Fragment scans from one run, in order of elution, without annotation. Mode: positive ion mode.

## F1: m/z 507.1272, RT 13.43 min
134.100:25 203.062:21 300.089:36 317.080:348 317.133:47 318.084:100 319.085:25 330.078:27 337.075:25 343.093:35 344.104:56 345.076:999 346.079:380 347.084:19 415.083:16 507.121:29

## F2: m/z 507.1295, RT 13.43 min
61.027:23 69.036:38 146.074:22 169.932:26 194.195:23 308.193:23 315.098:22 317.080:344 318.081:92 319.085:37 326.016:22 343.096:35 345.075:999 346.082:171 347.088:73 371.168:22 427.081:21 507.132:97

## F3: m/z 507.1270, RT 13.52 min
85.063:14 91.037:13 114.058:11 181.971:11 315.103:16 317.081:304 318.082:66 318.113:14 319.085:26 342.114:14 343.093:19 343.691:12 344.110:16 345.075:999 345.127:38 346.078:264 347.082:54 507.126:35

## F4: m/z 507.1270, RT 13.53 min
97.028:12 113.060:25 145.102:13 151.075:12 232.129:18 270.179:10 317.080:307 318.084:49 319.080:13 319.836:12 344.104:62 345.075:999 345.119:27 345.199:11 346.079:168 347.079:29

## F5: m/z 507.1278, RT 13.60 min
97.027:12 317.081:400 318.080:71 319.088:11 343.098:13 344.099:11 345.075:999 346.080:195 347.080:45 507.126:35

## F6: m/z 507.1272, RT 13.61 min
113.060:14 195.038:10 317.080:426 318.085:119 345.004:13 345.075:999 346.079:172 347.083:39 507.127:35

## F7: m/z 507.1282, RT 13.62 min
311.853:12 317.081:451 318.084:80 343.097:22 344.102:19 345.075:999 345.148:12 346.079:230 346.119:11 347.082:51 348.040:10 507.129:39

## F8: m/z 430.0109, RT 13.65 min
131.053:96 151.073:100 163.061:100 192.107:84 213.972:113 231.982:394 232.991:131 241.976:142 242.978:86 249.992:92 251.001:86 260.981:162 270.980:293 274.957:164 275.965:88 279.001:142 402.016:164 430.015:999

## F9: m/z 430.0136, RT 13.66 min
123.044:110 163.991:108 167.070:134 213.974:88 231.980:231 233.983:134 241.976:153 242.988:268 246.964:110 260.985:423 270.981:201 275.968:93 278.990:132 325.652:91 362.994:86 374.021:108 402.011:130 430.014:999

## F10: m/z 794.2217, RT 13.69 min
152.042:81 228.790:69 313.089:75 341.076:126 342.088:999 343.097:507 438.107:69 461.097:110 462.102:77 468.697:67 479.108:486 480.118:311 481.118:106 631.161:191 632.165:177 632.221:77 633.160:161 634.187:130

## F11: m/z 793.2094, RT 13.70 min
91.038:98 315.124:93 331.093:186 342.090:999 342.136:93 343.090:214 363.974:93 438.105:86 479.109:501 480.120:466 481.128:244 482.118:101 491.108:161 613.153:136 631.154:131 632.159:262 633.180:108 793.213:159

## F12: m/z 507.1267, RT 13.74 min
317.080:345 318.083:67 345.075:999 346.079:187 347.082:37 507.125:39

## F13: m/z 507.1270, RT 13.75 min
317.081:388 318.084:77 345.075:999 346.079:182 347.082:41 507.127:26

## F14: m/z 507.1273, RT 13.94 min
85.028:27 97.031:22 145.020:37 174.837:21 180.798:26 273.072:22 317.082:364 318.085:49 319.091:42 343.099:40 344.103:80 344.696:21 345.076:999 345.945:28 346.081:202 347.078:89 489.442:30 507.128:27

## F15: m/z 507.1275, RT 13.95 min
91.038:22 140.047:30 199.158:27 216.976:28 243.855:18 316.077:24 317.080:397 317.112:21 318.081:126 343.101:33 344.104:85 345.074:999 345.134:28 346.079:220 347.083:81 411.279:25 453.139:24 507.133:77

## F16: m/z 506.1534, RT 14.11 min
271.093:110 277.143:74 285.110:95 290.107:55 316.729:70 317.081:150 318.080:67 325.085:63 327.103:93 330.090:107 341.098:105 343.096:582 344.102:856 344.361:76 345.074:999 345.108:154 346.079:175 445.103:42

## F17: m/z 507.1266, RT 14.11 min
122.078:53 145.050:74 154.022:38 163.038:38 265.814:82 294.109:61 297.964:93 317.081:180 318.090:47 343.097:175 344.102:361 345.075:999 346.081:228 391.983:103 428.074:51 507.132:140

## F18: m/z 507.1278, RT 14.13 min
109.104:55 113.069:50 210.033:101 233.133:98 317.083:576 318.078:138 318.750:50 329.078:75 330.089:108 343.098:574 344.107:367 345.079:999 346.079:91 507.133:88

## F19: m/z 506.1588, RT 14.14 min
79.054:113 185.957:72 235.068:82 285.037:75 300.073:130 317.077:238 327.107:67 329.079:51 343.095:585 343.122:154 344.105:927 345.078:999 346.083:368 408.063:65 472.088:125 477.135:58 488.892:75

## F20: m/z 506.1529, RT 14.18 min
85.031:70 127.042:58 246.173:81 256.160:75 259.747:75 315.101:133 317.079:249 318.079:73 331.085:65 343.023:53 343.097:727 343.169:81 343.763:55 344.101:576 345.075:999 345.107:231 346.076:83 346.114:68

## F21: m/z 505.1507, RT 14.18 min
69.035:72 123.082:72 147.116:127 270.971:51 315.100:68 317.086:105 342.881:76 343.095:999 343.390:67 344.104:638 344.171:61 345.073:639 345.103:207 345.153:46 346.085:65 470.102:82 503.217:63 505.155:53

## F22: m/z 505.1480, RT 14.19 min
113.063:60 189.056:107 317.081:203 329.086:100 343.097:999 343.865:92 344.103:808 344.163:60 344.219:123 345.077:547 345.106:332 345.883:40 346.076:105 346.831:62 505.141:40

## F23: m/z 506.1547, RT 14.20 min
145.048:47 239.094:76 292.036:45 302.083:81 315.106:75 316.106:45 317.077:182 318.085:65 329.082:76 343.096:487 344.103:999 344.136:45 345.076:182 345.107:190 346.082:75 347.115:62 359.092:66 506.150:55

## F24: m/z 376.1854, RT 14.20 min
91.056:100 119.049:475 143.983:75 169.065:65 171.086:63 195.080:102 203.862:84 213.091:999 214.093:259 229.024:92 251.075:63 300.316:110 360.897:71 361.164:750 361.217:67 362.171:220 363.163:92 363.192:84

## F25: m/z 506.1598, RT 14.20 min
118.088:79 165.088:63 177.906:38 315.097:58 316.084:47 317.079:114 317.106:47 318.085:67 322.099:47 329.080:51 330.077:34 343.097:510 344.105:999 344.167:51 345.077:350 345.107:347 346.074:51 357.045:51

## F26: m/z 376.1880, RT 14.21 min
91.056:123 107.056:68 119.049:325 177.072:79 195.080:130 197.055:91 213.090:999 213.124:128 214.122:64 268.079:100 276.046:57 287.128:87 288.141:49 332.068:98 346.086:85 361.163:489 362.164:181 363.169:79

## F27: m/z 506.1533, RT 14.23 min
85.030:52 176.132:35 282.975:38 288.360:30 301.087:57 307.125:31 317.081:70 327.110:37 330.079:61 331.099:33 342.975:33 343.096:834 344.104:999 345.081:248 345.106:118 345.167:48 346.079:115 346.106:38

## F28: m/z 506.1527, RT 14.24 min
61.029:35 81.073:28 243.221:32 244.840:34 301.087:25 317.079:78 329.096:29 330.126:25 333.079:34 338.283:25 343.096:628 344.042:21 344.103:999 345.073:116 345.108:82 346.110:26 347.080:22 387.047:22

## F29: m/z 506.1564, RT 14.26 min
69.034:26 87.042:26 128.827:27 137.061:27 288.104:27 300.073:32 302.089:24 315.102:30 316.106:35 317.079:32 317.113:36 328.821:31 329.076:54 343.097:781 344.104:999 345.078:81 345.108:207 346.079:27

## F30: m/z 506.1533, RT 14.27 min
99.045:21 123.049:17 272.080:20 299.063:23 301.087:39 315.098:65 316.100:30 317.082:51 329.084:23 330.089:31 331.090:19 339.280:17 343.096:654 344.103:999 345.075:81 345.106:208 346.111:46 506.151:37

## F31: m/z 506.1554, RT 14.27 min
127.038:17 301.086:44 315.099:29 318.084:24 327.108:22 329.079:29 329.888:18 330.085:24 331.091:26 342.914:18 343.097:671 344.103:999 344.140:46 345.077:40 345.107:237 346.113:36 351.992:24 506.151:22

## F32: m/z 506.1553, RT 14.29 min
85.028:12 163.037:15 209.067:15 301.083:28 315.100:31 316.110:19 317.083:13 329.080:25 330.085:25 343.096:677 343.169:12 343.969:14 344.104:999 345.075:28 345.106:205 345.148:19 346.110:25 506.158:26

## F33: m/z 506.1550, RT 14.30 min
85.028:37 251.094:11 300.085:16 301.087:18 302.092:11 315.102:31 317.085:15 329.084:13 330.085:14 331.087:11 343.097:742 343.146:12 344.102:999 344.206:12 345.070:22 345.108:297 346.079:15 346.115:43

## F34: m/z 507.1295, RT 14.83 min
55.054:74 95.041:84 133.098:79 168.050:74 251.097:53 263.148:97 293.866:103 314.962:74 317.080:237 318.092:158 331.220:58 344.098:76 345.075:999 346.078:219 347.081:63

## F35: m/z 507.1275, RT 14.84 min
81.034:91 133.103:53 223.125:60 317.079:471 318.078:60 324.866:91 342.929:98 344.105:191 345.076:999 345.198:60 346.080:191 347.080:100 389.063:79

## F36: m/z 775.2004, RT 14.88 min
461.104:999 462.102:169 463.092:95 463.262:57 593.136:69 595.135:49 613.148:185 613.928:47 614.147:114 623.161:83 625.153:59 643.289:61 773.202:41 775.203:199

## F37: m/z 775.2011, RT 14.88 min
154.025:110 246.105:58 460.088:88 461.103:999 462.107:275 464.442:50 595.141:105 612.127:58 613.143:338 614.164:55 615.277:65 623.151:588 623.660:73 624.174:113 638.652:78 672.433:75 775.192:123 775.209:125

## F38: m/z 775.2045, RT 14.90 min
137.130:49 147.041:38 262.171:46 450.106:41 460.094:69 461.101:999 461.155:93 461.439:32 462.104:349 463.108:63 491.107:31 522.127:52 612.146:130 613.155:326 614.146:166 623.151:230 624.155:150 775.206:390

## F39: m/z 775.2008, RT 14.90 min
355.070:60 431.993:54 460.928:94 461.101:999 462.103:530 463.118:122 464.818:76 495.551:60 580.183:78 612.137:71 613.146:542 614.160:236 615.159:49 623.157:547 624.155:322 737.312:51 773.430:62 775.197:614

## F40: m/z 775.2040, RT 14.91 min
117.069:53 450.125:52 460.089:72 460.303:49 461.044:55 461.103:999 462.105:408 463.108:109 567.721:49 575.128:61 577.909:50 593.111:51 613.147:547 614.153:259 623.151:445 624.161:265 625.160:64 775.211:498

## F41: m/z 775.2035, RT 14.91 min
320.027:48 338.855:41 449.112:30 460.098:28 460.950:49 461.105:999 462.105:263 593.124:38 595.138:24 612.128:73 613.151:391 614.151:165 623.154:386 624.151:104 624.235:28 625.171:47 773.162:24 775.205:527

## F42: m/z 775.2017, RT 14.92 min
87.043:24 127.038:37 449.107:30 450.106:42 460.099:36 461.103:999 462.103:384 463.108:81 528.303:27 612.140:39 613.150:342 613.562:28 614.149:114 616.166:24 623.152:407 624.160:220 625.166:24 775.204:303

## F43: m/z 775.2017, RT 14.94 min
222.976:30 295.096:33 408.410:24 449.108:29 460.091:28 461.101:999 461.183:28 462.108:280 463.105:66 464.099:40 612.143:53 613.149:232 614.152:188 615.151:28 623.154:362 624.160:112 625.166:34 775.207:434

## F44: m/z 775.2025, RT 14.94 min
123.041:18 321.198:19 417.194:21 460.096:70 461.102:999 461.414:25 462.106:305 463.103:66 491.108:28 593.117:22 612.144:58 613.151:306 614.156:163 615.151:30 623.157:405 624.158:195 625.160:33 775.203:420

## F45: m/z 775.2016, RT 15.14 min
164.111:68 191.177:61 449.098:40 458.296:61 461.028:93 461.104:999 462.102:300 463.116:49 464.097:59 478.737:40 612.156:83 613.153:362 614.161:136 615.145:47 623.152:135 624.164:178 729.196:72 775.202:464

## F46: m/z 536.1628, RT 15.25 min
131.084:87 150.851:79 268.085:118 301.030:59 325.093:89 330.087:77 331.090:66 341.937:89 342.088:999 343.096:276 344.110:82 359.095:74 373.105:171 374.115:373 375.115:128 376.125:59 496.009:100 503.102:61

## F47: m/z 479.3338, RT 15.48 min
93.069:100 131.965:56 139.075:62 153.028:56 159.032:87 167.071:999 168.070:52 198.082:56 248.052:87 303.053:191 304.049:83 305.047:68 307.262:87 309.269:68 325.264:79 398.316:73 441.202:70 443.317:118

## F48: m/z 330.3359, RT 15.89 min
57.070:199 70.063:58 74.033:84 88.075:54 95.025:48 106.084:74 121.097:88 125.043:86 129.107:86 186.980:60 312.331:42 330.333:999

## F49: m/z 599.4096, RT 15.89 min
91.054:138 95.084:180 109.100:131 137.093:114 145.100:112 157.102:145 159.119:165 161.129:101 171.118:103 183.113:143 185.131:114 190.129:119 203.134:103 233.153:131 299.200:130 507.343:247 508.352:98 599.410:999

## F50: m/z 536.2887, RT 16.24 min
104.067:73 122.081:999 124.086:103 135.080:70 151.112:37 372.869:36 402.049:41

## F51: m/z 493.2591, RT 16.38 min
107.049:206 119.084:121 121.106:85 135.079:999 135.104:65 142.968:82 146.083:116 173.100:124 191.108:65 209.120:114 314.152:75 316.319:53 325.179:119 379.206:82 405.155:58 419.082:56 493.253:170

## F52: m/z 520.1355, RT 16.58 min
69.032:71 236.874:47 328.072:69 329.084:181 330.082:65 342.077:63 357.074:126 358.082:999 359.092:173 360.110:80 360.393:39 410.106:84 482.863:77

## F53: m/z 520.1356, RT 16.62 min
76.002:44 85.027:71 145.049:28 175.953:33 258.071:42 301.085:53 329.081:156 330.086:61 341.074:26 357.074:164 357.931:27 358.083:999 358.133:28 359.088:195 359.132:44 360.089:45 446.364:28 471.012:26

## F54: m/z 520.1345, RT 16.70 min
55.057:12 85.030:19 97.026:16 300.037:12 300.080:47 301.080:30 314.082:11 328.070:20 329.080:151 330.084:22 331.089:12 344.054:11 356.067:30 357.078:47 358.083:999 358.133:23 359.088:250 360.089:51

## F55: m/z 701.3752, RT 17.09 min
171.029:98 324.856:74 347.098:91 365.118:98 423.131:83 539.326:72 540.330:160 541.300:69 701.376:999

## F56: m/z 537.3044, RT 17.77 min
113.093:51 169.008:97 173.036:86 187.021:112 319.181:77 359.205:77 421.181:73 454.266:97 523.429:71 535.140:49 537.302:999

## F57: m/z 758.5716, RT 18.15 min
86.096:68 139.924:78 166.062:53 184.074:999 184.894:45 185.074:125 400.424:62 408.144:47 506.125:120 516.597:36 555.935:34 566.392:34 614.787:68 714.315:47 719.260:36 758.571:285

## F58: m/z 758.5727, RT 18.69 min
86.096:127 125.002:57 166.068:41 184.073:999 184.117:61 185.075:82 446.302:39 485.243:30 499.235:30 505.359:41 686.946:41 758.566:148

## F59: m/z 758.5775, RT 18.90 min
71.051:70 86.096:99 125.002:45 184.072:999 185.076:244 186.085:49 273.188:36 336.033:43 480.197:34 504.344:34 518.012:31 576.941:34 758.573:209

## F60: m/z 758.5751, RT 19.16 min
53.999:36 54.936:29 80.062:32 86.096:118 116.995:24 122.079:35 125.001:22 166.065:33 181.046:39 184.074:999 184.104:25 185.073:101 186.082:30 389.105:22 500.959:22 618.398:31 719.016:28 758.573:122

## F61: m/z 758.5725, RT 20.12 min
86.095:40 104.102:17 125.001:39 183.928:23 184.030:35 184.073:999 185.078:111 255.003:16 304.943:28 387.299:21 632.807:13 734.040:16 758.574:136

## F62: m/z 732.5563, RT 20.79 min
86.097:105 147.120:114 182.003:89 184.073:999 313.073:103 360.093:65 439.995:47 521.295:45 566.366:47 619.020:60 701.502:56 732.558:201

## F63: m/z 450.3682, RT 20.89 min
95.086:105 117.067:154 122.073:83 123.081:107 150.067:266 151.074:999 153.086:88 155.113:102 177.094:80 181.103:105 191.103:202 204.020:171 239.127:68 261.236:71 325.161:80 414.358:78 432.362:602 433.360:290

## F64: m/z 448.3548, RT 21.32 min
53.026:60 82.071:57 95.084:176 123.080:137 138.068:72 147.080:62 150.066:177 151.075:999 151.102:89 152.078:203 163.109:83 177.090:60 191.107:205 205.127:74 430.342:467 430.382:83 431.350:97 448.355:434

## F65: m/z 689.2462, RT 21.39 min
45.032:84 448.146:82 455.180:73 488.207:82 527.161:446 543.225:142 560.349:77 571.219:81 601.220:156 602.219:73 614.205:96 614.329:84 615.206:133 629.228:999 630.224:382 631.224:337 657.234:81 689.241:302

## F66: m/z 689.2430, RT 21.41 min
516.196:194 527.158:307 528.163:185 529.153:252 543.224:175 571.219:203 572.220:135 574.240:126 601.239:170 602.239:177 603.241:175 604.250:208 614.204:278 616.218:131 629.226:999 630.226:942 631.231:394 689.243:356

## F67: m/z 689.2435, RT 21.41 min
483.164:84 527.157:126 528.161:112 543.228:176 571.219:212 574.256:84 601.229:80 602.238:202 603.234:124 604.237:81 614.201:93 615.217:146 616.199:110 629.226:999 630.226:699 631.221:239 632.242:86 689.245:513

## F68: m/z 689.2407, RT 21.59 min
205.163:147 265.164:114 483.168:179 484.164:119 498.191:125 528.171:190 529.162:128 535.202:122 543.232:255 544.235:157 571.214:182 573.221:155 602.235:223 616.203:152 629.227:999 630.231:391 631.222:543 689.246:605

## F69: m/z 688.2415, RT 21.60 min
89.058:160 227.107:131 484.163:118 486.202:157 507.958:113 527.150:338 528.157:181 529.155:100 542.220:97 544.226:191 571.217:113 572.225:139 587.216:136 602.218:123 614.204:189 629.225:999 630.229:818 688.236:163

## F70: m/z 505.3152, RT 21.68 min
69.068:124 83.086:112 95.084:88 97.062:105 134.039:112 145.027:452 146.033:55 177.055:999 178.056:69 212.032:52 265.160:59 345.072:78 399.961:67 440.949:86 464.199:97 505.309:185

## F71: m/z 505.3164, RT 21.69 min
81.035:61 97.112:91 111.077:63 135.042:54 137.058:89 145.026:266 149.060:68 150.061:43 177.053:999 178.056:409 241.987:57 251.095:74 262.195:63 342.094:46 344.101:89 345.078:72 453.858:98 505.319:204

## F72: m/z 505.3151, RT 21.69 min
89.037:73 111.116:88 117.032:71 145.028:161 145.046:90 146.028:83 147.033:76 149.058:93 162.983:127 163.041:71 167.069:95 171.064:78 177.054:999 179.061:81 305.168:71 424.153:112 496.320:78 505.314:296

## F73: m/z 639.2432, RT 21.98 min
415.135:105 435.221:95 465.192:378 479.215:144 480.223:117 481.216:97 493.220:107 506.189:97 517.224:325 518.229:99 535.234:111 537.240:136 551.226:95 552.235:208 561.209:169 580.220:95 621.237:154 639.249:999

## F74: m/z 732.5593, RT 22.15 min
45.032:131 89.059:90 116.074:75 125.028:163 163.037:81 184.074:999 185.077:138 443.093:127 586.927:54 730.526:54 732.554:253

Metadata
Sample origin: Nepenthes x ventrata
Instrument: Bruker Daltonics maXis series
Preparation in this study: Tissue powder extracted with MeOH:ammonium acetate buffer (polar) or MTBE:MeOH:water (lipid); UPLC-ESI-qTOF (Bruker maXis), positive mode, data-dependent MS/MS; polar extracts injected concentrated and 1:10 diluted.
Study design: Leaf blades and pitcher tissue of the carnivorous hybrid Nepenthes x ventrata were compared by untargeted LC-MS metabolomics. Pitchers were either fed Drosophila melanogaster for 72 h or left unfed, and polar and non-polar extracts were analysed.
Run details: time: 72 h; material: leaf blade; method: concentrated injection, positive mode; treatment: untreated (no prey); extract: polar (methanol buffer)
Study: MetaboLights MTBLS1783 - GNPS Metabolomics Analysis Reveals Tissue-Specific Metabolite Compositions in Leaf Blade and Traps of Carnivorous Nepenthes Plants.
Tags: GNPS Metabolomics MetaboLights
